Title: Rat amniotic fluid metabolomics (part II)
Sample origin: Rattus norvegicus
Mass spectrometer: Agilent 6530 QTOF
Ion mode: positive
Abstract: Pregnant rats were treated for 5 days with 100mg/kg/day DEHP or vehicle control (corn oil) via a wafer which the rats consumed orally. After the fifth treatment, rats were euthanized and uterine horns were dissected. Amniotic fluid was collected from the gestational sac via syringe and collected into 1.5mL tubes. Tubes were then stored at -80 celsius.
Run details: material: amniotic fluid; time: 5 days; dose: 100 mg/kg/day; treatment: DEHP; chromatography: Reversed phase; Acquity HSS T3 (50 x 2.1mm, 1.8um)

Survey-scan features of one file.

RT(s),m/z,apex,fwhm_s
1355,531.386,3.6e4,3
1355,575.413,3.0e4,3
1355,636.592,2.9e4,3
1356,619.440,2.6e4,3
1356,707.491,1.4e4,3
1356,304.262,1.9e5,5
1356,282.279,1.0e5,5
1356,353.267,7.8e4,3
1356,160.617,1.6e4,5
1356,663.466,1.6e4,4
1356,185.117,1.4e4,4
1356,322.208,1.4e4,6
1356,318.672,1.3e4,3
1357,269.227,4.5e4,3
1357,286.229,3.4e4,4
1357,287.235,1.7e4,4
1357,662.609,1.6e4,4
1357,366.235,1.3e4,4
1358,376.318,3.0e4,3
1359,546.355,5.0e5,3
1359,524.373,3.3e5,3
1359,281.663,2.0e5,3
1359,543.345,4.8e4,3
1359,482.325,4.3e4,3
1359,260.639,3.0e4,2
1359,638.608,2.9e4,4
1359,290.649,1.7e4,3
1359,522.323,1.7e4,3
1359,608.326,1.6e4,3
1359,504.308,1.6e4,3
1359,104.107,1.4e4,3
1359,311.164,1.4e4,3
1360,445.782,8.3e4,3
1360,664.623,1.9e4,4
1361,367.194,1.5e5,3
1361,329.247,1.4e5,3
1361,385.167,6.0e4,2
1361,695.434,2.8e4,2
1361,184.101,2.3e4,3
1361,550.628,2.0e4,3
1361,373.211,3.8e4,3
1361,671.434,2.2e4,2
1361,433.781,1.4e4,4
1362,379.282,1.1e5,3
1362,343.194,8.6e4,3
1362,361.168,3.7e4,3
1362,385.273,3.4e4,2
1362,172.100,2.7e4,3
1362,335.256,1.9e4,4
1362,363.165,1.5e4,2
1362,306.252,1.3e4,3
1362,647.433,1.2e4,3
1362,349.215,1.5e4,3
1363,319.195,5.8e4,3
1363,337.169,2.6e4,3
1364,325.271,2.4e4,3
1364,337.269,1.7e4,3
1365,413.325,3.6e4,3
1365,369.298,2.9e4,3
1366,501.377,3.7e4,3
1366,545.404,3.4e4,3
1366,589.430,3.1e4,3
1366,633.456,2.7e4,3
1366,677.482,2.0e4,3
1366,721.508,1.4e4,3
1366,206.632,1.5e4,7
1367,408.310,3.9e5,3
1367,228.195,3.5e4,3
1367,431.384,2.2e4,3
1367,424.283,1.7e4,3
1369,406.325,1.5e4,3
1370,395.222,1.3e5,5
1370,354.198,2.9e4,5
1370,168.615,2.8e4,5
1370,301.212,2.6e4,4
1370,573.417,1.6e4,3
1370,379.219,1.3e4,4
1370,336.222,2.2e5,3
1370,295.195,2.0e5,3
1370,551.435,6.6e4,3
1370,845.621,2.3e4,3
1370,341.202,1.9e4,3
1370,393.222,1.4e4,4
1371,408.310,5.5e5,3
1371,221.175,7.8e4,3
1371,250.178,7.0e4,3
1371,228.196,6.5e4,3
1371,793.628,5.2e4,3
1371,266.173,3.6e4,3
1371,362.304,3.4e4,3
1371,222.182,3.0e4,3
1371,244.190,2.2e4,4
1371,220.167,2.2e4,4
1371,369.212,2.1e4,4
1371,522.383,1.7e4,2
1371,294.170,1.3e4,3
1371,242.212,1.3e4,3
1371,244.192,2.0e4,3
1371,284.295,1.6e4,4
1372,306.277,1.4e4,5
1373,365.268,7.3e4,3
1375,321.212,1.2e5,3
1375,380.211,6.4e4,3
1375,603.453,4.3e4,3
1375,362.238,3.2e4,3
1375,647.472,2.6e4,3
1375,691.497,2.1e4,3
1375,339.285,1.8e4,3
1375,735.524,1.6e4,3
1375,339.191,1.5e4,2
1375,327.228,1.3e4,3
1375,332.293,1.4e5,3
1375,310.311,5.6e4,3
1375,381.297,4.2e4,3
1375,515.393,3.5e4,3
1375,471.366,3.4e4,3
1375,559.419,3.2e4,3
1375,427.340,3.1e4,3
1375,383.313,2.6e4,3
1376,563.267,2.1e4,4
1377,371.226,3.5e4,3
1377,389.200,1.8e4,3
1377,186.117,1.5e4,3
1377,409.239,1.3e4,5
1379,213.640,2.1e4,13
1379,184.986,8.5e4,105
1380,309.210,1.4e4,6
1381,358.308,4.9e4,3
1382,269.247,1.6e4,3
1384,365.246,2.1e5,3
1384,191.109,1.2e5,3
1384,343.264,1.1e5,3
1385,413.268,2.3e5,3
1385,362.238,2.2e4,3
1385,391.284,1.3e4,2
1386,350.238,1.7e4,3
1386,393.299,5.8e4,3
1387,319.265,3.9e5,3
1387,179.109,2.6e5,3
1387,338.238,1.3e5,2
1387,341.246,5.9e4,4
1387,287.237,2.8e4,3
1389,167.108,6.0e4,3
1389,187.622,1.9e4,3
1389,295.262,1.9e4,3
1390,182.630,2.5e4,5
1390,483.346,1.9e4,3
1391,323.227,1.5e5,4
1391,364.253,1.3e5,4
1391,423.253,1.2e5,4
1391,607.498,3.3e4,3
1391,329.243,3.2e4,3
1391,382.228,2.5e4,4
1391,929.720,1.5e4,2
1391,407.252,1.7e4,4
1394,645.293,5.9e4,3
1394,583.256,5.5e4,4
1394,613.267,3.1e4,3
1394,667.275,2.0e4,4
1394,607.254,1.5e4,4
1394,603.223,1.5e4,3
1394,605.237,1.4e4,4
1394,581.242,1.3e4,3
1394,360.325,1.1e6,4
1394,338.343,4.7e5,3
1394,675.678,6.8e4,3
1394,422.295,4.9e4,3
1394,433.265,1.3e4,4
1395,188.649,7.7e4,4
1395,209.162,3.1e4,3
1395,394.264,2.5e4,4
1395,357.316,2.4e4,3
1395,697.660,1.4e4,3
1395,383.401,1.5e4,4
1396,441.334,2.2e4,3
1397,367.262,2.2e4,3
1397,192.117,1.5e4,3
1400,175.622,6.4e4,3
1400,155.110,1.7e4,3
1400,463.355,1.3e4,5
1402,180.117,1.8e4,3
1402,321.278,1.4e4,3
1403,465.372,1.3e4,3
1405,441.301,2.4e4,8
1406,168.116,3.4e4,3
1406,188.631,3.2e4,3
1406,297.278,1.4e4,4
1407,193.124,1.2e4,3
1412,378.254,1.4e4,4
1412,485.360,2.8e4,4
1414,140.995,2.9e4,104
1415,362.340,3.4e4,3
1415,340.358,1.4e4,3
1417,357.250,1.7e4,4
1418,145.955,3.6e4,105
1418,388.355,3.0e4,3
1420,143.959,8.9e4,105
1423,370.258,5.6e4,4
1423,723.541,2.7e4,3
1423,701.558,2.5e4,4
1424,469.334,1.3e4,7
1429,379.262,2.1e4,4
1429,469.366,2.2e5,4
1429,429.373,1.9e4,4
1429,915.739,1.2e4,3
1430,189.638,2.5e4,3
1432,553.392,2.7e4,3
1432,369.764,1.3e4,4
1433,722.556,6.8e4,3
1437,881.757,2.1e4,34
1438,409.754,1.3e4,4
1440,802.535,1.4e4,5
1441,793.543,1.3e4,6
1442,725.559,3.4e5,5
1442,703.577,2.2e5,4
1442,371.266,2.2e5,5
1442,722.547,4.9e4,3
1442,400.765,2.4e4,5
1442,787.528,2.1e4,5
1442,413.241,1.8e4,6
1442,380.251,1.6e4,5
1442,756.545,1.3e4,3
1443,852.551,2.3e4,4
1443,830.559,1.3e4,7
1446,372.747,6.5e4,4
1446,706.539,5.6e4,4
1446,828.550,2.3e4,4
1447,728.521,1.3e5,4
1450,751.572,1.3e4,5
1450,881.757,2.1e4,8
1451,384.273,1.4e4,5
1452,469.366,1.3e4,4
1453,385.755,7.9e4,6
1454,754.537,1.8e5,6
1454,732.555,7.3e4,6
1454,822.524,1.4e4,7
1455,727.574,7.5e4,4
1455,372.273,4.7e4,4
1455,705.591,3.9e4,4
1457,828.552,7.7e4,4
1457,422.762,2.7e4,4
1457,807.567,1.5e4,7
1460,862.509,1.3e4,7
1460,872.539,1.6e4,5
1461,804.553,3.2e5,5
1461,782.571,2.1e5,5
1461,410.763,1.3e5,5
1461,805.049,2.5e4,4
1461,801.542,2.1e4,3
1461,866.522,1.3e4,5
1461,478.330,1.7e4,7
1463,560.502,1.5e4,4
1464,758.570,9.9e4,5
1464,780.552,2.0e5,5
1464,398.762,7.9e4,5
1465,848.538,1.3e4,5
1468,830.567,9.7e4,5
1468,808.584,4.1e4,6
1468,423.769,4.0e4,4
1471,452.363,5.7e4,4
1471,430.380,4.8e4,4
1471,431.386,2.6e4,4
1471,429.373,3.4e4,4
1471,748.529,2.6e4,4
1472,393.742,1.8e4,4
1476,753.589,1.8e5,4
1476,806.567,7.9e4,8
1476,385.281,6.5e4,3
1476,731.606,6.2e4,4
1476,369.352,1.1e5,4
1476,784.584,3.2e4,8
1476,562.517,3.2e4,4
1476,740.556,2.7e4,5
1476,411.769,2.4e4,4
1476,423.770,1.9e4,4
1477,724.528,4.2e4,4
1477,788.556,4.1e4,4
1477,381.741,3.8e4,4
1477,881.754,2.7e4,11
1477,766.572,1.8e4,4
1477,746.514,1.3e4,3
1478,774.542,1.4e4,5
1481,756.553,3.1e5,6
1481,734.571,1.3e5,5
1481,753.553,1.5e4,3
1481,386.762,7.6e4,5
1481,757.049,1.7e4,4
1481,824.539,1.6e4,7
1484,807.572,1.4e4,4
1485,790.572,3.8e4,4
1486,768.588,1.5e4,5
1489,782.568,3.4e5,7
1489,760.586,2.1e5,5
1489,779.558,2.6e4,4
1489,399.770,1.3e5,6
1489,783.064,2.5e4,6
1489,478.329,1.8e4,6
1489,844.537,1.5e4,6
1490,840.531,1.4e4,9
1491,850.553,1.7e4,8
1492,755.605,1.6e4,5
1493,755.601,1.5e4,6
1493,416.780,1.2e4,5
1494,816.589,4.4e4,5
1494,794.605,1.6e4,5
1494,856.588,4.2e4,5
1494,834.602,1.7e4,5
1494,436.781,1.2e4,5
1498,768.554,1.5e4,5
1499,833.079,1.9e4,6
1500,832.583,2.9e5,6
1500,810.601,2.0e5,5
1500,424.778,1.0e5,5
1500,829.571,2.1e4,4
1500,894.550,1.3e4,5
1501,506.361,1.3e4,9
1504,808.584,1.9e5,5
1504,786.601,8.6e4,5
1504,412.778,5.6e4,6
1510,742.573,2.6e4,5
1510,687.497,2.5e4,5
1510,720.591,1.3e4,6
1514,407.757,1.7e4,5
1514,776.560,1.4e4,5
1515,663.497,4.4e4,5
1517,613.480,2.2e4,5
1519,768.588,7.6e4,5
1519,746.606,3.2e4,6
1519,392.780,1.6e4,6
1520,834.597,2.1e4,5
1520,781.619,2.1e4,5
1520,639.495,1.4e4,5
1523,736.544,2.6e4,5
1523,663.460,1.9e4,5
1523,685.437,1.9e5,5
1523,708.512,3.8e4,5
1523,392.231,1.7e4,4
1526,537.395,1.7e4,4
1527,784.584,3.7e4,5
1527,762.601,2.2e4,6
1527,400.778,2.1e4,7
1528,589.481,2.2e4,5
1538,810.599,7.3e4,6
1538,788.617,3.5e4,7
1539,413.785,2.8e4,7
1540,639.496,7.8e4,6
1542,833.651,4.2e4,5
1543,425.311,3.3e4,7
1546,689.512,2.6e4,5
1547,615.496,6.2e4,6
1550,695.574,2.6e4,41
1552,696.578,1.4e4,44
1555,665.512,6.5e4,6
1556,806.648,2.1e4,6
1561,641.512,5.4e4,6
1564,832.663,3.4e4,6
1566,925.725,1.7e4,59
1578,591.496,4.4e4,6
1581,787.668,1.6e4,7
1581,413.311,2.3e4,7
1581,809.651,1.3e4,9
1583,641.512,1.5e4,7
1588,426.821,2.4e4,9
1589,835.666,1.1e5,5
1589,813.683,4.1e4,7
1590,426.319,4.4e4,9
1591,668.592,1.9e4,6
1594,617.512,1.1e5,6
1611,643.528,7.2e4,8
1613,667.528,8.0e4,7
1614,693.555,1.3e4,42
1632,834.680,2.0e4,7
1640,644.595,1.5e4,7
1652,670.610,4.4e4,7
1666,619.528,1.7e4,7
1668,427.327,1.8e4,12
1668,815.700,1.2e4,11
1670,902.729,1.4e4,60
1673,901.725,2.1e4,61
1689,645.544,1.7e4,9
1723,693.558,1.4e4,65
1731,719.574,3.0e4,80
1734,817.611,1.6e4,28
1755,672.627,3.9e4,9
